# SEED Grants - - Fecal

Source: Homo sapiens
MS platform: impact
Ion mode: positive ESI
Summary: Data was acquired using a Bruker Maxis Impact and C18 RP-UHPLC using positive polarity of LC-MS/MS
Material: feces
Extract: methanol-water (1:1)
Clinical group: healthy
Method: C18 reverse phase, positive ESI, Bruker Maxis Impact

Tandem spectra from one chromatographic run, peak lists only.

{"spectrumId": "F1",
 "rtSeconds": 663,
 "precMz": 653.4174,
 "ms2": [[653.418,17],[650.430,10],[650.099,40],[649.764,48],[649.433,20],[649.102,5],[648.760,8],[648.421,5],[634.901,2],[634.657,2],[629.076,4],[447.280,2],[338.098,19],[337.097,100],[243.939,3],[226.946,16],[158.961,9]]}

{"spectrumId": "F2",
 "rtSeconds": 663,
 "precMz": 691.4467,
 "ms2": [[691.445,35],[689.939,8],[689.687,8],[689.437,9],[668.446,4],[668.105,11],[667.772,26],[667.438,22],[667.103,9],[666.769,8],[656.664,3],[649.433,11],[649.096,31],[648.762,61],[648.427,100],[648.093,95],[438.278,4],[352.891,4],[265.954,3],[226.947,21],[216.916,8],[158.960,7]]}

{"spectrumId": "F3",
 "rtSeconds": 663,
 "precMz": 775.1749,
 "ms2": [[775.170,100],[773.469,3],[773.328,3],[773.168,4],[772.488,3],[772.302,2],[771.939,3],[771.442,4],[764.905,3],[759.233,2],[737.730,2],[730.812,2],[726.481,4],[726.136,2],[648.424,2],[648.080,2],[362.915,3],[265.956,5],[227.951,2],[226.946,21],[158.959,7],[90.975,2]]}

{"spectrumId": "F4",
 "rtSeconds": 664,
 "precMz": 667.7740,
 "ms2": [[667.775,33],[649.430,6],[649.096,20],[648.763,50],[648.428,93],[648.094,100],[226.945,4]]}

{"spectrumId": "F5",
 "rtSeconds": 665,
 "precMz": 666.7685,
 "ms2": [[666.767,20],[664.451,3],[663.441,6],[649.428,5],[649.096,15],[648.763,40],[648.428,96],[648.093,100],[226.947,4],[158.961,2]]}

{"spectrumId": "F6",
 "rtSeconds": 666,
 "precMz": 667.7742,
 "ms2": [[667.776,79],[649.768,2],[649.431,7],[649.097,23],[648.763,50],[648.428,98],[648.094,100],[226.946,4],[158.961,3]]}

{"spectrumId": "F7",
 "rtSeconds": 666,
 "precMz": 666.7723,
 "ms2": [[666.769,34],[664.447,3],[663.773,2],[663.448,6],[649.426,4],[649.097,13],[648.763,44],[648.429,100],[648.093,95],[226.947,6],[158.960,2]]}

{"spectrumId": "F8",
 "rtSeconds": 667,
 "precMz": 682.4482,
 "ms2": [[682.448,100],[680.702,15],[680.453,13],[679.445,6],[679.181,4],[678.935,2],[678.686,4],[658.427,2],[658.096,3],[657.757,7],[657.424,5],[648.757,4],[648.422,6],[648.100,8],[645.421,2],[366.131,12],[365.128,39],[338.101,5],[337.095,23],[226.946,5],[216.918,2],[158.960,3]]}

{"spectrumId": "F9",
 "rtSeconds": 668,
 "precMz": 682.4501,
 "ms2": [[682.449,100],[680.702,17],[680.451,11],[680.174,2],[679.442,5],[679.191,2],[678.935,6],[667.677,3],[667.438,2],[658.090,2],[657.755,6],[657.426,6],[648.766,3],[648.428,3],[648.090,3],[645.669,3],[367.139,2],[366.131,9],[365.128,39],[338.103,5],[337.098,16],[226.945,4]]}

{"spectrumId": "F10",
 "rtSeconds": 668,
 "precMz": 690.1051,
 "ms2": [[668.780,13],[668.442,29],[668.110,67],[667.776,100],[667.442,89],[667.102,17],[666.770,21],[649.097,5],[648.762,8],[648.427,16],[648.094,23],[265.958,2],[226.946,12],[216.917,4],[158.960,2]]}

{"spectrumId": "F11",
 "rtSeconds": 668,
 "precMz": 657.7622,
 "ms2": [[657.760,100],[645.667,4],[642.760,4],[642.430,5],[621.402,6],[563.368,5],[525.337,4],[505.323,5],[496.318,4],[453.248,5],[447.279,6],[445.266,4],[438.280,10],[437.268,4],[409.257,8],[389.239,3],[380.240,4],[371.232,4],[351.215,5],[226.947,7],[175.129,4],[117.089,5]]}

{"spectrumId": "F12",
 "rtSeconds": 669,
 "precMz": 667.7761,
 "ms2": [[667.776,100],[666.195,1],[649.429,1],[649.099,3],[648.763,6],[648.430,13],[648.094,14],[621.406,1],[505.322,1],[467.297,1],[447.284,1],[438.280,1],[409.257,1],[389.246,1],[380.242,1],[226.946,1],[158.961,1]]}

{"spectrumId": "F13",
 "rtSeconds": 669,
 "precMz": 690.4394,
 "ms2": [[669.112,3],[668.781,12],[668.444,28],[668.110,63],[667.775,100],[667.441,94],[667.355,2],[667.105,14],[666.772,14],[649.096,3],[648.765,6],[648.431,10],[648.095,11],[226.946,6],[216.917,3],[158.961,3]]}

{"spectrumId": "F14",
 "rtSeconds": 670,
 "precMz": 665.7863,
 "ms2": [[663.448,39],[663.105,6],[648.763,26],[648.427,70],[648.095,100],[621.413,11],[563.369,7],[525.341,5],[505.324,6],[496.320,5],[467.800,8],[467.301,8],[447.284,11],[438.782,6],[438.280,8],[409.256,6],[389.247,9],[380.238,6],[226.946,25],[158.960,9]]}

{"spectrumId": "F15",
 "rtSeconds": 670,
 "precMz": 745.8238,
 "ms2": [[745.823,100],[744.230,3],[743.976,4],[726.717,2],[726.465,3],[726.210,3],[715.710,2],[715.451,1],[701.495,2],[697.787,1],[697.464,3],[697.122,4],[696.796,3],[682.452,1],[668.104,2],[667.780,3],[667.439,2],[265.956,3],[226.947,10],[216.921,1],[158.961,5],[129.984,2]]}

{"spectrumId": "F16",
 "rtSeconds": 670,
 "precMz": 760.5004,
 "ms2": [[760.499,100],[758.976,1],[758.820,1],[758.661,2],[758.493,2],[758.319,2],[756.708,1],[740.714,1],[740.456,1],[714.954,1],[667.768,3],[667.433,2],[420.880,1],[362.918,2],[352.888,4],[294.935,1],[265.958,3],[226.945,14],[218.914,2],[216.918,5],[158.960,3],[90.976,1]]}

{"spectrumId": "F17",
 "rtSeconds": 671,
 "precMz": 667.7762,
 "ms2": [[667.776,100],[649.098,1],[648.761,2],[648.429,3],[648.095,4],[621.404,1],[505.326,1],[467.297,1],[447.284,1],[438.277,1],[409.258,1],[226.947,1]]}

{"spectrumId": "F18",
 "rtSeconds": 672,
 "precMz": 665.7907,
 "ms2": [[663.664,20],[663.449,81],[648.760,26],[648.429,92],[648.094,100],[621.402,19],[563.368,29],[525.337,20],[505.323,42],[496.317,24],[467.804,19],[467.302,30],[447.283,45],[438.778,23],[438.276,32],[409.761,19],[409.257,34],[389.243,31],[380.239,26],[331.198,18],[226.947,59],[186.122,23]]}

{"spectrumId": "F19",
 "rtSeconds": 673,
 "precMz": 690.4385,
 "ms2": [[669.116,4],[668.780,14],[668.446,35],[668.111,68],[667.777,100],[667.442,99],[667.102,5],[666.768,5],[226.946,3]]}

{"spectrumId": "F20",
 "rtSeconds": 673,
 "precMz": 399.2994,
 "ms2": [[399.300,100],[397.290,4],[396.320,3],[197.974,3],[158.962,3],[129.985,15],[90.976,3],[85.999,3]]}

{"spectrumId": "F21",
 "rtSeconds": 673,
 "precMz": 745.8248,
 "ms2": [[745.824,100],[744.223,4],[744.146,2],[743.980,3],[743.821,1],[743.655,2],[729.467,1],[725.956,2],[702.489,1],[701.491,3],[697.453,1],[693.186,1],[668.451,2],[668.111,3],[667.777,3],[667.447,3],[505.330,1],[409.258,1],[270.974,2],[265.952,2],[226.946,6],[158.962,2]]}

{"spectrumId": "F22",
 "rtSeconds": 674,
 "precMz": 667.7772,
 "ms2": [[667.777,100],[648.430,1],[648.097,1],[621.405,1],[505.323,1],[438.282,1],[409.260,1]]}

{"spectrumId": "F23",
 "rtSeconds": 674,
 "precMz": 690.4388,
 "ms2": [[669.116,5],[668.779,14],[668.445,30],[668.112,69],[667.777,100],[667.443,100],[667.105,3],[666.767,3]]}

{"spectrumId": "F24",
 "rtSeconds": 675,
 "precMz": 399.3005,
 "ms2": [[399.300,100],[261.105,4],[197.972,3],[129.984,18],[90.977,3]]}

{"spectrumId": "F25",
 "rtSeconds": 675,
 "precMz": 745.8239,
 "ms2": [[745.824,100],[744.227,4],[744.062,1],[743.966,3],[743.471,1],[729.970,1],[726.465,2],[726.222,2],[725.978,1],[702.499,2],[701.491,2],[697.131,1],[668.444,2],[668.109,3],[667.777,8],[667.448,6],[265.954,3],[226.949,5],[216.919,1],[200.947,1],[158.961,3],[129.986,2]]}

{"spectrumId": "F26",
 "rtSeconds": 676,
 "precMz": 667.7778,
 "ms2": [[668.112,68],[667.778,100],[667.443,92],[667.105,2],[666.772,2]]}

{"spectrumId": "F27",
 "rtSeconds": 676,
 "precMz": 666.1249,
 "ms2": [[664.427,55],[663.449,95],[662.550,46],[621.404,87],[563.364,100],[554.360,38],[525.342,40],[505.325,70],[496.823,54],[496.320,65],[467.299,96],[448.285,42],[447.283,97],[438.782,48],[438.282,69],[409.759,41],[409.261,96],[389.245,72],[380.240,80],[226.947,82]]}

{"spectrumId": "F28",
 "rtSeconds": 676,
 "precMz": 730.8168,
 "ms2": [[730.817,100],[729.186,1],[728.475,2],[727.933,1],[727.443,2],[715.203,2],[711.463,2],[711.132,5],[710.801,2],[695.215,1],[693.691,2],[693.196,2],[682.785,1],[682.457,4],[682.123,4],[668.455,2],[668.111,4],[667.776,7],[667.440,7],[265.958,2],[226.947,9],[158.964,3]]}

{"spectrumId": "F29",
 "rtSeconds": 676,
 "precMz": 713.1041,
 "ms2": [[711.466,32],[711.130,37],[710.796,30],[710.733,2],[710.460,4],[710.123,7],[695.474,3],[695.215,3],[694.958,4],[693.695,3],[693.445,5],[693.200,6],[692.938,3],[687.124,4],[669.111,5],[668.780,9],[668.447,32],[668.112,65],[667.778,100],[667.443,96],[226.945,6],[90.976,3]]}

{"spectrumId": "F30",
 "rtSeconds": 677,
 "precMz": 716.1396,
 "ms2": [[716.140,39],[669.118,4],[668.781,10],[668.448,29],[668.111,66],[667.879,2],[667.778,100],[667.443,80],[243.937,2],[226.948,6],[158.962,3]]}
